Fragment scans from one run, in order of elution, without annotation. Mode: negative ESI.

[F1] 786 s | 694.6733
<pre>
Peak: 61.0010 / 999
Peak: 109.8559 / 684
Peak: 149.8152 / 607
Peak: 176.9772 / 782
Peak: 339.3194 / 690
</pre>

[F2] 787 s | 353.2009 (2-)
<pre>
Peak: 61.0066 / 46
Peak: 83.6271 / 22
Peak: 96.9590 / 355
Peak: 128.0253 / 24
Peak: 137.4264 / 24
Peak: 251.8761 / 24
Peak: 264.9913 / 25
Peak: 266.9860 / 53
Peak: 292.9847 / 29
Peak: 312.9909 / 36
Peak: 332.9891 / 34
Peak: 353.2006 / 999
</pre>

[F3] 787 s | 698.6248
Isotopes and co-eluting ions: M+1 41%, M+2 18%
<pre>
Peak: 61.0074 / 880
Peak: 61.9687 / 375
Peak: 106.8888 / 362
Peak: 112.9735 / 299
Peak: 302.2376 / 999
Peak: 323.8946 / 358
Peak: 395.3016 / 359
Peak: 646.8754 / 377
</pre>

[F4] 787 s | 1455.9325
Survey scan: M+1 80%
<pre>
Peak: 152.9957 / 313
Peak: 192.9308 / 132
Peak: 265.2177 / 250
Peak: 271.1237 / 174
Peak: 279.2334 / 999
Peak: 302.2427 / 346
Peak: 361.3652 / 151
Peak: 418.7527 / 133
Peak: 592.0345 / 154
Peak: 623.6202 / 140
Peak: 709.8049 / 204
Peak: 712.0374 / 137
Peak: 1284.3090 / 148
</pre>

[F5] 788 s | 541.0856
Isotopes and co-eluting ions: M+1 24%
<pre>
Peak: 61.0083 / 64
Peak: 195.0240 / 88
Peak: 213.0141 / 797
Peak: 213.0368 / 42
Peak: 257.0053 / 61
Peak: 302.1830 / 57
Peak: 454.3565 / 34
Peak: 497.0955 / 999
</pre>

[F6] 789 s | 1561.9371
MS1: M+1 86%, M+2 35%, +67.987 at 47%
<pre>
Peak: 111.9023 / 57
Peak: 152.9948 / 269
Peak: 204.5286 / 61
Peak: 279.2330 / 999
Peak: 302.2361 / 171
Peak: 303.2343 / 86
Peak: 415.2251 / 123
Peak: 511.5845 / 68
Peak: 573.2038 / 65
Peak: 658.0251 / 63
Peak: 708.6191 / 105
Peak: 877.4498 / 72
Peak: 907.7637 / 77
Peak: 1493.9207 / 121
</pre>

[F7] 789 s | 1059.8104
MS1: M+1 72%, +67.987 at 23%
<pre>
Peak: 254.1145 / 150
Peak: 283.2634 / 665
Peak: 288.7588 / 136
Peak: 302.1820 / 264
Peak: 303.2341 / 999
Peak: 653.9837 / 143
</pre>

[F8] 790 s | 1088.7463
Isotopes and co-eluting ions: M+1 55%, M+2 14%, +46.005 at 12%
<pre>
Peak: 143.1178 / 386
Peak: 144.1021 / 275
Peak: 155.0812 / 432
Peak: 169.0971 / 323
Peak: 180.9922 / 225
Peak: 186.1232 / 351
Peak: 197.1299 / 999
Peak: 256.2021 / 453
Peak: 508.3485 / 310
Peak: 549.3649 / 258
Peak: 1088.7343 / 545
</pre>

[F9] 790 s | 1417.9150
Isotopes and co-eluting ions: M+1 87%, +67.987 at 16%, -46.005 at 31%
<pre>
Peak: 152.9952 / 322
Peak: 227.2016 / 118
Peak: 253.2172 / 765
Peak: 254.9439 / 70
Peak: 279.2327 / 999
Peak: 365.0945 / 59
Peak: 415.2276 / 108
Peak: 490.9765 / 65
Peak: 710.9114 / 84
Peak: 853.4496 / 77
</pre>

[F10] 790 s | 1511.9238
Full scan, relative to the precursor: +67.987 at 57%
<pre>
Peak: 107.4271 / 37
Peak: 119.2030 / 37
Peak: 152.9952 / 280
Peak: 212.1479 / 44
Peak: 253.2167 / 257
Peak: 254.9444 / 34
Peak: 279.2329 / 999
Peak: 280.2356 / 61
Peak: 302.1913 / 157
Peak: 415.2227 / 93
Peak: 710.9719 / 81
Peak: 827.4193 / 53
Peak: 1041.2156 / 40
Peak: 1443.9034 / 89
Peak: 1445.1615 / 48
</pre>

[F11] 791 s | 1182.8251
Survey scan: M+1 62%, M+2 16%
<pre>
Peak: 87.8705 / 474
Peak: 114.8451 / 508
Peak: 188.0501 / 515
Peak: 217.9311 / 999
Peak: 583.1134 / 566
Peak: 1162.6619 / 563
</pre>

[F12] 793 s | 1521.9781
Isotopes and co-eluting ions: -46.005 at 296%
<pre>
Peak: 115.1796 / 170
Peak: 122.2274 / 177
Peak: 126.1197 / 191
Peak: 152.9952 / 391
Peak: 279.2335 / 999
Peak: 508.1576 / 215
Peak: 655.1287 / 207
Peak: 1199.1729 / 212
</pre>

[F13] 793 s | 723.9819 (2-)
<pre>
Peak: 152.9951 / 114
Peak: 279.2333 / 999
Peak: 280.2366 / 161
Peak: 415.2252 / 61
</pre>

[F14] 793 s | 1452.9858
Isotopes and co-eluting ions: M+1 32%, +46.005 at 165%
<pre>
Peak: 144.1472 / 45
Peak: 152.9951 / 502
Peak: 153.9981 / 59
Peak: 154.9996 / 87
Peak: 240.0417 / 41
Peak: 279.2334 / 889
Peak: 280.2365 / 999
Peak: 281.2397 / 462
Peak: 282.2430 / 133
Peak: 302.1866 / 66
Peak: 415.2250 / 103
Peak: 416.2264 / 124
Peak: 417.2325 / 89
Peak: 435.2418 / 45
Peak: 697.4673 / 45
Peak: 698.4711 / 54
Peak: 699.4733 / 53
Peak: 1185.6372 / 48
</pre>

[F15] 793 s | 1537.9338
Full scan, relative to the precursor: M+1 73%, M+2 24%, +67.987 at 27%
<pre>
Peak: 152.9945 / 187
Peak: 279.2327 / 999
Peak: 415.2251 / 125
Peak: 853.4404 / 137
Peak: 997.9588 / 33
Peak: 1469.9274 / 118
</pre>

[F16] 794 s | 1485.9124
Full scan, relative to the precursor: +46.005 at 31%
<pre>
Peak: 152.9946 / 187
Peak: 218.8255 / 57
Peak: 279.2330 / 999
Peak: 415.2252 / 148
Peak: 869.4131 / 48
Peak: 1485.9114 / 69
</pre>

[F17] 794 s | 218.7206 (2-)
<pre>
Peak: 51.1072 / 198
Peak: 51.7612 / 220
Peak: 61.0062 / 378
Peak: 61.0092 / 348
Peak: 67.3631 / 209
Peak: 98.1610 / 230
Peak: 101.3786 / 236
Peak: 132.9897 / 376
Peak: 145.4352 / 242
Peak: 154.9920 / 231
Peak: 170.9879 / 515
Peak: 178.9921 / 998
Peak: 198.9819 / 999
Peak: 198.9990 / 946
Peak: 230.0516 / 258
</pre>

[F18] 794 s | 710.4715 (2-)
<pre>
Peak: 152.9954 / 142
Peak: 217.1487 / 95
Peak: 253.2175 / 368
Peak: 279.2329 / 999
Peak: 280.2364 / 105
Peak: 415.2263 / 55
Peak: 1051.7878 / 35
Peak: 1303.2017 / 30
</pre>

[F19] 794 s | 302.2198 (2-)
<pre>
Peak: 55.2408 / 328
Peak: 60.7162 / 289
Peak: 63.9995 / 262
Peak: 77.8305 / 286
Peak: 79.8222 / 295
Peak: 80.9911 / 250
Peak: 81.4183 / 290
Peak: 137.1301 / 282
Peak: 169.2547 / 323
Peak: 169.7898 / 291
Peak: 216.9881 / 431
Peak: 217.1362 / 999
Peak: 257.0208 / 679
Peak: 262.9933 / 315
Peak: 282.9804 / 465
</pre>

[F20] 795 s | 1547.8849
<pre>
Peak: 113.9833 / 153
Peak: 129.7383 / 179
Peak: 152.9953 / 274
Peak: 217.1401 / 311
Peak: 217.1651 / 603
Peak: 279.2318 / 999
Peak: 286.8838 / 183
Peak: 304.8920 / 851
Peak: 342.9073 / 376
Peak: 360.9197 / 596
Peak: 361.7254 / 184
Peak: 481.5400 / 165
Peak: 623.1530 / 965
Peak: 624.1467 / 320
Peak: 977.4147 / 196
</pre>

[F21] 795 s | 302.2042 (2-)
<pre>
Peak: 57.6491 / 492
Peak: 61.0034 / 999
Peak: 62.1485 / 476
Peak: 92.7872 / 494
Peak: 102.0481 / 451
Peak: 118.9262 / 556
Peak: 170.0727 / 475
Peak: 183.1600 / 469
Peak: 246.4377 / 463
Peak: 257.0207 / 516
</pre>

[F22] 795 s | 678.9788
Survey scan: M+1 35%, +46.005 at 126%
<pre>
Peak: 52.0436 / 42
Peak: 61.0085 / 79
Peak: 61.0117 / 44
Peak: 125.1188 / 36
Peak: 166.9920 / 999
Peak: 255.7683 / 41
Peak: 296.9886 / 40
Peak: 314.9873 / 153
Peak: 445.9197 / 44
Peak: 556.5801 / 39
Peak: 580.6088 / 42
Peak: 678.9772 / 101
</pre>

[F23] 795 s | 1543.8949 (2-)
<pre>
Peak: 149.4162 / 388
Peak: 255.8785 / 432
Peak: 279.2338 / 890
Peak: 355.9178 / 999
Peak: 531.9230 / 431
Peak: 1187.2206 / 504
</pre>

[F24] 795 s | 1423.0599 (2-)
<pre>
Peak: 152.9952 / 521
Peak: 253.2174 / 436
Peak: 254.2215 / 101
Peak: 279.2332 / 999
Peak: 280.2367 / 310
Peak: 389.2102 / 83
Peak: 407.2213 / 32
Peak: 415.2266 / 170
Peak: 416.2302 / 60
Peak: 433.2345 / 70
Peak: 669.4522 / 48
Peak: 670.4531 / 40
Peak: 696.4700 / 38
</pre>

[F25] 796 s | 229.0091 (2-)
<pre>
Peak: 229.0091 / 999
Peak: 230.0123 / 27
</pre>

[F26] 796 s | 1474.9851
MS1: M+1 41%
<pre>
Peak: 152.9951 / 380
Peak: 279.2329 / 999
Peak: 280.2363 / 242
Peak: 305.2485 / 149
Peak: 306.2520 / 39
Peak: 415.2257 / 167
Peak: 416.2303 / 51
Peak: 433.2350 / 52
</pre>

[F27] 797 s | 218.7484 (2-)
<pre>
Peak: 51.4158 / 283
Peak: 60.7084 / 381
Peak: 67.6974 / 267
Peak: 87.8975 / 308
Peak: 125.8363 / 304
Peak: 132.9895 / 480
Peak: 154.9904 / 289
Peak: 170.9867 / 864
Peak: 171.0029 / 377
Peak: 178.9921 / 931
Peak: 190.9921 / 452
Peak: 198.9818 / 995
Peak: 198.9999 / 999
</pre>

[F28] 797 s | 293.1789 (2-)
<pre>
Peak: 92.9947 / 17
Peak: 96.9589 / 550
Peak: 193.1596 / 62
Peak: 217.2713 / 20
Peak: 229.0284 / 31
Peak: 244.9847 / 18
Peak: 249.1867 / 19
Peak: 252.9885 / 28
Peak: 272.9958 / 29
Peak: 293.1792 / 999
</pre>

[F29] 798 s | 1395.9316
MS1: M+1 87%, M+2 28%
<pre>
Peak: 134.9837 / 49
Peak: 147.9701 / 45
Peak: 152.9949 / 546
Peak: 154.0516 / 43
Peak: 227.2012 / 352
Peak: 253.2168 / 354
Peak: 279.2331 / 999
Peak: 338.1449 / 49
Peak: 341.8643 / 50
Peak: 363.1918 / 50
Peak: 389.2069 / 55
Peak: 415.2253 / 169
Peak: 695.4636 / 77
Peak: 758.4767 / 50
</pre>

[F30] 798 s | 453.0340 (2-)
<pre>
Peak: 51.8787 / 56
Peak: 54.4992 / 52
Peak: 61.0072 / 106
Peak: 61.0105 / 82
Peak: 90.7938 / 69
Peak: 92.9943 / 62
Peak: 97.9909 / 60
Peak: 112.0115 / 70
Peak: 118.0140 / 70
Peak: 143.0109 / 273
Peak: 156.3564 / 58
Peak: 213.0140 / 542
Peak: 425.0266 / 65
Peak: 432.9868 / 87
Peak: 453.0346 / 999
</pre>

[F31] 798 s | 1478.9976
<pre>
Peak: 152.9951 / 588
Peak: 261.8883 / 187
Peak: 279.2321 / 914
Peak: 280.2369 / 999
Peak: 281.2397 / 265
Peak: 294.1764 / 168
Peak: 302.1852 / 301
Peak: 315.6768 / 167
Peak: 439.9052 / 186
</pre>

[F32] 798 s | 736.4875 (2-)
<pre>
Peak: 152.9949 / 100
Peak: 222.9681 / 38
Peak: 223.0650 / 40
Peak: 251.0345 / 44
Peak: 277.6523 / 38
Peak: 279.2328 / 999
Peak: 280.2357 / 74
Peak: 305.2485 / 334
Peak: 415.2252 / 78
Peak: 505.1602 / 41
Peak: 594.9801 / 39
Peak: 1074.9701 / 43
Peak: 1154.5826 / 38
</pre>

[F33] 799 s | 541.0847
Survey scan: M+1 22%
<pre>
Peak: 52.0744 / 33
Peak: 195.0235 / 82
Peak: 213.0139 / 801
Peak: 217.0178 / 153
Peak: 217.0419 / 52
Peak: 231.0254 / 47
Peak: 236.7361 / 42
Peak: 337.2474 / 37
Peak: 497.0959 / 999
</pre>

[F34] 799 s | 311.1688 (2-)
<pre>
Peak: 51.4351 / 7
Peak: 55.8427 / 9
Peak: 60.7459 / 15
Peak: 66.2335 / 8
Peak: 98.9543 / 8
Peak: 100.2341 / 8
Peak: 107.7396 / 8
Peak: 155.0168 / 9
Peak: 183.0113 / 86
Peak: 184.0191 / 19
Peak: 216.6595 / 33
Peak: 234.2865 / 8
Peak: 250.9934 / 14
Peak: 271.0016 / 14
Peak: 290.9838 / 67
Peak: 311.1688 / 999
</pre>

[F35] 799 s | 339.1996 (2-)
<pre>
Peak: 61.0091 / 31
Peak: 68.6970 / 17
Peak: 183.0110 / 92
Peak: 234.7370 / 18
Peak: 278.9851 / 41
Peak: 290.9863 / 27
Peak: 298.9933 / 42
Peak: 302.2382 / 44
Peak: 316.5832 / 21
Peak: 318.9819 / 63
Peak: 339.1999 / 999
</pre>

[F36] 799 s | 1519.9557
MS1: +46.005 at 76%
<pre>
Peak: 148.5939 / 95
Peak: 152.9954 / 360
Peak: 279.2327 / 999
Peak: 281.2480 / 223
Peak: 898.9380 / 113
Peak: 1008.5464 / 114
Peak: 1519.9363 / 113
</pre>

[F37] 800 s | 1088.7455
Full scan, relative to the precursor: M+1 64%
<pre>
Peak: 143.1185 / 375
Peak: 155.0817 / 617
Peak: 186.1239 / 283
Peak: 197.1288 / 999
Peak: 226.1197 / 230
Peak: 233.9312 / 201
Peak: 245.9767 / 197
Peak: 256.2042 / 324
Peak: 257.1613 / 234
Peak: 262.0308 / 213
Peak: 328.9909 / 226
Peak: 419.0932 / 198
Peak: 508.3582 / 242
Peak: 528.5046 / 198
Peak: 893.6255 / 360
Peak: 986.3427 / 205
Peak: 1088.7461 / 552
</pre>

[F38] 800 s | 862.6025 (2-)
<pre>
Peak: 149.5357 / 222
Peak: 210.4543 / 212
Peak: 301.8038 / 300
Peak: 302.2360 / 999
Peak: 711.4276 / 533
Peak: 844.0844 / 263
</pre>

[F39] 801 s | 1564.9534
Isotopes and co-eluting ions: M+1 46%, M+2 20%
<pre>
Peak: 126.5630 / 63
Peak: 152.9955 / 285
Peak: 176.5613 / 58
Peak: 201.0720 / 60
Peak: 279.2332 / 999
Peak: 280.2373 / 183
Peak: 305.2491 / 193
Peak: 353.9832 / 76
Peak: 415.2251 / 120
Peak: 1437.8337 / 78
Peak: 1496.9518 / 125
Peak: 1544.3510 / 72
</pre>

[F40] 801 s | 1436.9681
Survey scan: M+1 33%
<pre>
Peak: 152.9951 / 520
Peak: 184.8027 / 62
Peak: 206.2401 / 61
Peak: 256.0228 / 59
Peak: 267.2341 / 238
Peak: 268.8591 / 64
Peak: 279.2333 / 999
Peak: 280.2355 / 276
Peak: 403.2263 / 74
Peak: 415.2253 / 189
Peak: 433.2274 / 83
Peak: 709.2376 / 130
</pre>

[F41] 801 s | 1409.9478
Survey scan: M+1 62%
<pre>
Peak: 132.9396 / 130
Peak: 152.9952 / 561
Peak: 225.2711 / 125
Peak: 253.2166 / 354
Peak: 267.2331 / 203
Peak: 279.2333 / 999
Peak: 302.1841 / 311
Peak: 337.1262 / 123
Peak: 354.7449 / 125
Peak: 377.8489 / 134
Peak: 415.2270 / 170
Peak: 461.3946 / 138
Peak: 976.8870 / 140
</pre>

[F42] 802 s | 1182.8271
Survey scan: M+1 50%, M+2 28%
<pre>
Peak: 143.1185 / 999
Peak: 197.1283 / 919
Peak: 223.8402 / 841
Peak: 471.7965 / 824
Peak: 886.2704 / 931
</pre>

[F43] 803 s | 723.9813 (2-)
<pre>
Peak: 152.9951 / 116
Peak: 279.2329 / 999
Peak: 280.2360 / 137
Peak: 415.2239 / 50
</pre>

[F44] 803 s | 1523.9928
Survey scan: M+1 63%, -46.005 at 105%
<pre>
Peak: 145.9321 / 42
Peak: 152.9947 / 423
Peak: 157.1480 / 47
Peak: 167.1351 / 39
Peak: 173.8076 / 46
Peak: 279.2329 / 999
Peak: 280.2360 / 138
Peak: 281.2445 / 49
Peak: 302.1878 / 92
Peak: 305.2476 / 125
Peak: 306.2499 / 45
Peak: 307.2640 / 144
Peak: 415.2258 / 181
Peak: 433.2334 / 76
Peak: 460.7263 / 39
Peak: 742.5407 / 54
Peak: 989.5726 / 43
Peak: 1523.9778 / 60
</pre>

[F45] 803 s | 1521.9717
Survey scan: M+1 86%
<pre>
Peak: 152.9949 / 319
Peak: 188.5296 / 55
Peak: 279.2327 / 999
Peak: 280.2359 / 88
Peak: 281.2474 / 90
Peak: 302.1864 / 111
Peak: 305.2490 / 263
Peak: 598.0283 / 55
Peak: 709.7964 / 81
</pre>

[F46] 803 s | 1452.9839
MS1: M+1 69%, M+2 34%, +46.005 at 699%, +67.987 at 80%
<pre>
Peak: 141.1129 / 88
Peak: 152.9954 / 617
Peak: 279.2329 / 999
Peak: 280.2355 / 776
Peak: 281.2405 / 506
Peak: 282.2436 / 125
Peak: 522.9886 / 93
Peak: 698.4803 / 99
Peak: 1062.4745 / 107
</pre>

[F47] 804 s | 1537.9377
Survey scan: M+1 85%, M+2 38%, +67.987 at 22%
<pre>
Peak: 152.9950 / 203
Peak: 279.2329 / 999
Peak: 415.2246 / 115
Peak: 853.4424 / 110
Peak: 1469.9567 / 134
</pre>

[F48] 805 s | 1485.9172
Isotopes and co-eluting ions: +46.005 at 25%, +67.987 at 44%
<pre>
Peak: 152.9949 / 205
Peak: 279.1990 / 53
Peak: 279.2332 / 999
Peak: 317.2373 / 30
Peak: 415.2273 / 146
Peak: 709.6367 / 32
Peak: 869.4142 / 36
Peak: 1485.9263 / 51
</pre>

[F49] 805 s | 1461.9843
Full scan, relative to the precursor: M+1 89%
<pre>
Peak: 152.9948 / 312
Peak: 279.2330 / 999
Peak: 293.2466 / 139
Peak: 300.7455 / 44
Peak: 302.1890 / 121
Peak: 415.2241 / 168
Peak: 433.2355 / 83
Peak: 709.9540 / 69
Peak: 734.3728 / 44
</pre>

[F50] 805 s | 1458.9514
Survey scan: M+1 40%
<pre>
Peak: 152.9951 / 241
Peak: 209.1986 / 63
Peak: 254.9434 / 63
Peak: 267.2317 / 311
Peak: 268.2393 / 83
Peak: 279.2330 / 999
Peak: 280.2373 / 167
Peak: 415.2271 / 104
Peak: 709.9501 / 82
Peak: 1458.9424 / 140
</pre>

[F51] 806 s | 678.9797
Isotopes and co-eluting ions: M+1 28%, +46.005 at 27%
<pre>
Peak: 81.0435 / 36
Peak: 166.9919 / 999
Peak: 217.9316 / 75
Peak: 217.9544 / 69
Peak: 314.9871 / 159
Peak: 421.2329 / 41
Peak: 612.9054 / 34
Peak: 678.9784 / 113
</pre>

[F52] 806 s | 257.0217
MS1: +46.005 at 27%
<pre>
Peak: 61.0030 / 157
Peak: 73.0880 / 61
Peak: 166.9351 / 65
Peak: 190.9935 / 110
Peak: 213.0144 / 999
Peak: 216.9896 / 202
Peak: 219.8451 / 306
Peak: 220.8442 / 180
Peak: 221.8431 / 724
Peak: 228.9900 / 141
Peak: 257.0257 / 659
</pre>

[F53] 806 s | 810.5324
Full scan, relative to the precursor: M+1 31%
<pre>
Peak: 60.0503 / 201
Peak: 61.0063 / 284
Peak: 61.0093 / 382
Peak: 78.9581 / 285
Peak: 152.9958 / 304
Peak: 283.2642 / 999
Peak: 302.1869 / 354
Peak: 419.2580 / 272
</pre>

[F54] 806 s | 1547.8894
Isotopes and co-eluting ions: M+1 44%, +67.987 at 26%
<pre>
Peak: 137.4708 / 234
Peak: 179.0239 / 222
Peak: 185.8188 / 228
Peak: 217.9535 / 221
Peak: 231.3670 / 229
Peak: 256.4515 / 246
Peak: 279.2346 / 999
Peak: 286.8824 / 217
Peak: 302.2421 / 228
Peak: 304.8931 / 499
Peak: 305.2496 / 270
Peak: 487.1555 / 253
Peak: 623.1478 / 503
Peak: 710.8716 / 410
</pre>

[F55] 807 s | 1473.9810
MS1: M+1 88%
<pre>
Peak: 152.9950 / 405
Peak: 279.2329 / 999
Peak: 281.2486 / 144
Peak: 303.2318 / 57
Peak: 305.2490 / 107
Peak: 415.2250 / 190
Peak: 433.2370 / 78
Peak: 721.4823 / 31
</pre>

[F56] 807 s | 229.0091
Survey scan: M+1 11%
<pre>
Peak: 229.0091 / 999
</pre>

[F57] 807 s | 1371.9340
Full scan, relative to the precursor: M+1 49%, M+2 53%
<pre>
Peak: 152.9950 / 643
Peak: 227.2014 / 637
Peak: 253.2170 / 999
Peak: 279.2334 / 604
Peak: 281.2492 / 395
Peak: 363.1942 / 220
Peak: 378.8076 / 204
Peak: 389.2092 / 197
Peak: 459.3803 / 215
Peak: 977.5216 / 192
</pre>

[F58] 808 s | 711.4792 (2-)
<pre>
Peak: 107.4502 / 42
Peak: 116.0753 / 33
Peak: 120.0952 / 34
Peak: 134.2865 / 40
Peak: 152.9953 / 198
Peak: 221.2473 / 35
Peak: 253.2174 / 536
Peak: 254.2193 / 65
Peak: 279.2331 / 999
Peak: 280.2359 / 152
Peak: 281.2487 / 532
Peak: 339.3321 / 35
Peak: 415.2245 / 124
</pre>

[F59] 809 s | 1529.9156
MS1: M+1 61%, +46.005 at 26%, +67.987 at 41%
<pre>
Peak: 112.2206 / 85
Peak: 152.9953 / 272
Peak: 216.4905 / 445
Peak: 253.2173 / 142
Peak: 279.2335 / 999
Peak: 281.2497 / 194
Peak: 329.3622 / 104
Peak: 415.2265 / 151
Peak: 659.3297 / 86
Peak: 855.4548 / 117
Peak: 909.6938 / 94
Peak: 1471.9806 / 123
</pre>

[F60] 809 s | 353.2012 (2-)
<pre>
Peak: 61.0058 / 39
Peak: 66.2670 / 24
Peak: 79.2346 / 26
Peak: 96.9592 / 368
Peak: 133.7990 / 27
Peak: 135.8959 / 25
Peak: 175.8089 / 28
Peak: 207.5271 / 28
Peak: 235.0199 / 26
Peak: 292.9872 / 33
Peak: 312.9926 / 37
Peak: 332.9792 / 41
Peak: 353.2010 / 999
</pre>

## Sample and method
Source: Mus musculus
Mass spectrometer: Thermo Q Exactive HF-X Orbitrap
Study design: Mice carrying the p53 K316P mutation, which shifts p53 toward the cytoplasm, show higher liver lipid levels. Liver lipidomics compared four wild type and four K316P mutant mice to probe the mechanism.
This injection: method: reversed phase C18 lipidomics, positive/negative switching; genotype: p53 K316P mutant; material: liver; extract: water/methanol/MTBE liquid-liquid partition; strain: C57BL/6J
Dataset: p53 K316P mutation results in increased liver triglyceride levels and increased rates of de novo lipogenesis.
